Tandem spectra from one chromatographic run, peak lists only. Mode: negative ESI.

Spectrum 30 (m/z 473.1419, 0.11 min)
Large (15-100%): 445.142,381.113,146.968,61.988,121.944,194.941,201.902,258.940,445.163
Small (0-15%): 59.018,83.048,92.927,116.926,119.941,202.902,225.115,256.824,278.931,367.127,374.860,381.223,417.134

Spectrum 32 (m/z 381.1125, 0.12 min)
Large (15-100%): 381.110
Small (0-15%): 146.966,61.991,119.946,353.113,59.017,280.906,212.045,92.931,94.924,96.959,121.952,196.051,325.121,87.012,108.022,121.941,141.013,154.945,211.044,247.086,283.259

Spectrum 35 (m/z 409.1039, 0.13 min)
Large (15-100%): 146.964,61.993,59.018,255.227,289.085,119.945,121.939,212.043
Small (0-15%): 92.923,96.958,121.032,148.964,171.140,183.051,211.030,251.085,309.165,311.155,325.187

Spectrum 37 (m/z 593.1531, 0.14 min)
Large (15-100%): 593.149,146.969
Small (0-15%): 231.942,204.932,288.901,322.830,119.943,121.946,206.914,264.887,349.857,374.871,61.983,204.908,211.032,241.215,264.871,289.891,291.887,320.828,331.868,334.970

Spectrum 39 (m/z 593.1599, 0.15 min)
Large (15-100%): 593.156,146.966
Small (0-15%): 322.835,61.988,204.928,231.944,349.860,591.275,119.945,177.902,347.854,61.981,121.930,209.050,212.054,237.853,264.866,289.886,291.901,320.834,330.819,338.869

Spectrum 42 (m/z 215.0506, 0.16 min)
Large (15-100%): 59.017,61.991,96.966,116.926,215.051,61.982,71.049,91.019,92.927,99.924,116.015,117.014,123.016,135.011,145.034,159.892,167.050

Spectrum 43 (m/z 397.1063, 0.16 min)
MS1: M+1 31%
Large (15-100%): 397.105,369.114,341.113
Small (0-15%): 59.014,61.987,146.969,369.133,96.959,108.021,119.948,121.943,254.904,325.116,353.110,83.046,91.014,92.926,94.922,116.924,176.934,214.911,233.054

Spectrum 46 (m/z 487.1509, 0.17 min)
Large (15-100%): 146.964,487.152,61.990
Small (0-15%): 231.946,119.941,141.019,201.906,341.121,397.091,119.954,143.106,157.127,177.902,194.935,210.836,225.107,236.110,239.129,246.974,262.944,283.089,397.211

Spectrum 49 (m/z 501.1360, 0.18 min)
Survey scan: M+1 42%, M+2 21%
Large (15-100%): 501.132
Small (0-15%): 239.125,277.087,305.075,59.009,92.924,141.014,194.931,276.947,304.070,358.866,358.938,379.083,473.124,499.539

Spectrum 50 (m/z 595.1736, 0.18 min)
Large (15-100%): 595.170
Small (0-15%): 501.104,577.147,146.964,206.918,61.986,204.918,231.944,262.883,121.941,293.808,308.881,320.831,365.885,409.805,425.767,499.548,501.164,502.142,578.136

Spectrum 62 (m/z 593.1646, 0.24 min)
Large (15-100%): 146.969,231.953,61.990,204.924
Small (0-15%): 119.945,206.914,231.940,264.887,289.902,322.827,322.835,347.852,376.873,591.295,109.032,121.944,148.968,179.905,206.922,249.025,316.802,322.845

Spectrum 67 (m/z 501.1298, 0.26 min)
Large (15-100%): 61.988,141.013,146.959,276.933,337.231,59.014,119.948,239.125,255.238,358.887,358.946,358.986,473.140,483.153,92.931,121.941,157.003,157.118,160.934,194.933,258.924,268.791

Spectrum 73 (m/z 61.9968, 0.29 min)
Large (15-100%): 45.993

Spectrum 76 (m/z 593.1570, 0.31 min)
Large (15-100%): 593.156,146.966
Small (0-15%): 231.938,61.988,204.918,322.835,119.948,121.944,206.922,289.886,289.910,347.875,591.285,141.014,231.955,254.911,262.878,264.866,291.889,315.004,322.850,330.890

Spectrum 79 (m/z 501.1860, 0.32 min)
Large (15-100%): 501.189
Small (0-15%): 119.948,358.895,276.942,471.149,59.018,61.987,79.956,92.927,141.018,146.961,194.943,221.085,239.118,337.234,358.871,358.882,472.150,473.140,473.161

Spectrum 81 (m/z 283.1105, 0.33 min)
Large (15-100%): 267.080,268.086,241.017,253.063

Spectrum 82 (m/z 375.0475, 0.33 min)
Large (15-100%): 283.112,61.986,146.964,345.012,59.013,283.268,344.991,346.001,119.940,267.080,276.879,283.131

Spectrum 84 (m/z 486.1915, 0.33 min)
Large (15-100%): 146.964,221.092,406.229,61.988,79.958,231.938,235.092,305.144,406.203

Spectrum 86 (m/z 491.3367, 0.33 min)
Large (15-100%): 283.108,235.103,284.113
Small (0-15%): 489.260,285.121,146.968,221.085,282.224

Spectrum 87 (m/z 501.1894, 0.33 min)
Large (15-100%): 501.186,283.105
Small (0-15%): 235.100,284.118,285.114,221.085,489.250,79.958,284.090,284.104,491.223,491.273

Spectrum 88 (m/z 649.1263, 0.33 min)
Large (15-100%): 501.189,649.131,501.170,283.098,285.109,502.187
Small (0-15%): 146.964,223.018,471.143,489.250

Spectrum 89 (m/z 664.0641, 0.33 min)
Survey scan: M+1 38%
Large (15-100%): 664.059
Small (0-15%): 146.963,501.195,501.220,563.873,649.117

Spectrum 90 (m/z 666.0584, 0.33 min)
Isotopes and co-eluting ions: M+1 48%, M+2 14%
Large (15-100%): 666.055
Small (0-15%): 663.961,664.055

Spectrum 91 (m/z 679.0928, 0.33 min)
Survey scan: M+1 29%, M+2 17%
Large (15-100%): 666.055,679.086
Small (0-15%): 667.060,667.082,146.971

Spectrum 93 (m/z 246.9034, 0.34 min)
Large (15-100%): 246.910

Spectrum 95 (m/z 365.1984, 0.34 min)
Large (15-100%): 283.112,267.082
Small (0-15%): 225.083,61.987,119.021,146.969,268.082,283.261,59.010,118.969,181.079,207.074,225.066,255.238,267.093,365.194

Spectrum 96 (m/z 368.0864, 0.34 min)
Large (15-100%): 283.110
Small (0-15%): 61.988,225.079,267.084,283.254,61.994,181.085,255.225,282.226,365.226

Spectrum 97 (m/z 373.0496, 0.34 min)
Large (15-100%): 373.045
Small (0-15%): 59.016,283.105,343.005,344.021,344.002,61.991,94.924,293.144

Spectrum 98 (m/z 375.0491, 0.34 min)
Large (15-100%): 375.053,373.050,61.987,146.959,146.973,345.001,59.015,119.946,194.941,283.115,293.139,346.007,373.064
Small (0-15%): 96.959,176.928,205.158,342.989

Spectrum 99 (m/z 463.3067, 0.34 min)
Large (15-100%): 221.083,235.098,179.003,179.039,207.066,119.949,61.986,79.955,146.961,178.992,236.093,255.232,283.264,373.055,375.031,375.047,419.142

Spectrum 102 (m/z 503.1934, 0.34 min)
Large (15-100%): 283.110
Small (0-15%): 489.260,284.111

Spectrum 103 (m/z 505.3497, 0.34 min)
Large (15-100%): 283.112,221.090,299.109,503.179,249.111
Small (0-15%): 235.100,79.953,144.954,221.100,489.241,489.263,503.138,503.157

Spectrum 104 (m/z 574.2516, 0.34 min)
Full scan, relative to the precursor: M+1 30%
Large (15-100%): 283.108,368.092,489.275
Small (0-15%): 299.102,489.235,490.252,79.957,221.077,249.107,369.066,369.085,413.972,503.185,505.309,505.356

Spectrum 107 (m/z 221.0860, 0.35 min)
Large (15-100%): 79.957,61.991,123.048,80.967,135.971,206.129
Small (0-15%): 77.035,138.908,141.130,149.050

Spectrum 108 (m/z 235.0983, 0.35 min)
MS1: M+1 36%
Large (15-100%): 79.960,80.962,155.022
Small (0-15%): 77.040,155.032,207.143

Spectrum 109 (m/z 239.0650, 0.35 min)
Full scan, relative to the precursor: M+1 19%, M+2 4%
Large (15-100%): 207.038,239.064,223.035,157.127
Small (0-15%): 61.990,116.928,59.018,79.956,149.005,177.039,193.076,194.050,194.904,224.043,41.999,74.992,91.016,99.920,107.078,123.036,142.920,143.108

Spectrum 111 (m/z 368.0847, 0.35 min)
Large (15-100%): 283.115,179.997,63.944,79.958,143.894,268.089
Small (0-15%): 61.984,121.939,179.982,243.048,289.090

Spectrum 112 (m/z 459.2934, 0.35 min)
Large (15-100%): 459.287,283.115
Small (0-15%): 61.986,146.968,146.978,373.183

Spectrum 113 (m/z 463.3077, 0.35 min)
Large (15-100%): 459.296,179.043,235.094,179.003,207.072,221.083,463.304,119.946,146.963,178.988,293.175,383.060,419.137,459.329

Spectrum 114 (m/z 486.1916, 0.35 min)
Large (15-100%): 146.969,406.237,486.188,231.938,235.098,406.212,459.287,463.301,61.992,146.959,179.003,463.138

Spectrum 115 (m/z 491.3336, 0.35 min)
Large (15-100%): 284.111,283.112,285.111,235.094
Small (0-15%): 221.079,286.118,61.988,146.966,207.068,284.139,96.954,96.962,205.164,236.103,249.105,255.232,278.146,406.218,486.181

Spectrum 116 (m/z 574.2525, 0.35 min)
Large (15-100%): 283.108,368.092,284.116,489.288,285.116,235.103,491.267
Small (0-15%): 490.280,207.068,286.106

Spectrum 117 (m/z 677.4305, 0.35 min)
Large (15-100%): 677.432,283.115,368.089,284.120,368.070,489.269
Small (0-15%): 471.256,574.358

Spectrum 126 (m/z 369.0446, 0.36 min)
Large (15-100%): 289.085,271.074,369.044,93.037,347.221,79.957,96.958,270.076,284.108
Small (0-15%): 59.011,146.963,265.141,347.095

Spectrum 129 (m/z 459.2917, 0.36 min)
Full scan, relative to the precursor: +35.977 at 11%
Large (15-100%): 421.213,146.958,265.145,435.105,227.088,257.042,293.168,373.169,422.200,435.310

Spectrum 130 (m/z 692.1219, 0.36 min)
Large (15-100%): 692.122
Small (0-15%): 459.290,435.087,146.963,187.007,387.678,459.245,689.931

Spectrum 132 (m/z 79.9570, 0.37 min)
Large (15-100%): 79.958,63.961

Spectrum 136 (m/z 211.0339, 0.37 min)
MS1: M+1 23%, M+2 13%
Large (15-100%): 61.994,79.020,79.958,121.063,64.020,106.039,107.013,107.056,121.023,137.048,152.038,164.028,179.003,180.022,211.032

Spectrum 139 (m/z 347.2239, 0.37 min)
Large (15-100%): 321.209,265.143,96.958,347.228
Small (0-15%): 61.991,79.957,181.992,59.014,119.943,146.964,321.083,321.153

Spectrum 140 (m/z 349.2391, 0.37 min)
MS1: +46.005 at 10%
Large (15-100%): 265.143,349.240,96.959
Small (0-15%): 347.221,321.206,267.151,61.990,79.960,98.960,264.327,269.153,98.967,121.944,266.146,268.135,275.010

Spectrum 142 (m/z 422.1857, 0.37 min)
Large (15-100%): 80.964,337.203
Small (0-15%): 81.964,227.139,337.043

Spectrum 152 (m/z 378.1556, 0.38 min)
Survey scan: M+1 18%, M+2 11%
Large (15-100%): 293.177,96.960
Small (0-15%): 79.960,277.013,294.181,61.993,93.034

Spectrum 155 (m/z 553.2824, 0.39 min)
Large (15-100%): 473.277,265.147
Small (0-15%): 553.289,474.284,465.293

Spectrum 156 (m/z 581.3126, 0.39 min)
Large (15-100%): 265.145,473.277,293.175,553.279
Small (0-15%): 465.299,474.284,187.007,266.146,79.953,187.015,294.165,371.044,372.063,553.362

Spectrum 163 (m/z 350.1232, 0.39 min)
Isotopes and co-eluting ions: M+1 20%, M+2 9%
Large (15-100%): 265.145,339.198,96.959
Small (0-15%): 183.013,309.178,61.987,79.956,266.148,340.200

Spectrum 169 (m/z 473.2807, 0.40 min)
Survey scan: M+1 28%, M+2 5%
Large (15-100%): 473.277
Small (0-15%): 425.254

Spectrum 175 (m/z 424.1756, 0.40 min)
Large (15-100%): 339.193
Small (0-15%): 397.214,397.234,255.227,409.256,61.993,255.243,325.185,340.216,96.960,409.271

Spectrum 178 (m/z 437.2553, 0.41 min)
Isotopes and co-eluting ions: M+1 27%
Large (15-100%): 437.250,353.192,283.271,425.251,431.215,96.960,152.989,339.195
Small (0-15%): 80.964,96.956,152.997,353.039,59.013,79.957,98.953,284.258,293.170,325.172,326.174,337.185,340.195,345.090

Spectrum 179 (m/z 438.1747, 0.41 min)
Large (15-100%): 353.195,283.264,353.039
Small (0-15%): 284.260,339.193,61.990,80.969,152.985,187.007,284.277,337.203,353.055,431.209,79.957,153.984,265.145,293.170,293.182,307.108,325.175,337.182,339.213

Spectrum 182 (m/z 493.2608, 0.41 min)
Large (15-100%): 493.256,283.117
Small (0-15%): 96.963,469.275,489.254,265.152,284.106,325.175,339.190,61.988,116.926,180.043,235.090,246.982,282.215,411.237,469.251,470.302,489.223,489.278,490.246,490.274

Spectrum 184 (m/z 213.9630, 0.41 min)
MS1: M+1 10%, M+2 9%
Large (15-100%): 134.009
Small (0-15%): 57.975,149.998,61.991,79.958,159.892

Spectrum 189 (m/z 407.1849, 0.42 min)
Large (15-100%): 397.223,325.182,339.198
Small (0-15%): 96.960,183.011,326.189,398.212

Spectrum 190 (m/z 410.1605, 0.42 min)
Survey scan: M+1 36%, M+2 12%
Large (15-100%): 325.182
Small (0-15%): 397.217,326.189,61.987,309.170,339.200

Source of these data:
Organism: Homo sapiens
Acquired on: ABI Sciex 6600 TripleTOF
Material: Cultured cells
Genotype: wild type
Strain: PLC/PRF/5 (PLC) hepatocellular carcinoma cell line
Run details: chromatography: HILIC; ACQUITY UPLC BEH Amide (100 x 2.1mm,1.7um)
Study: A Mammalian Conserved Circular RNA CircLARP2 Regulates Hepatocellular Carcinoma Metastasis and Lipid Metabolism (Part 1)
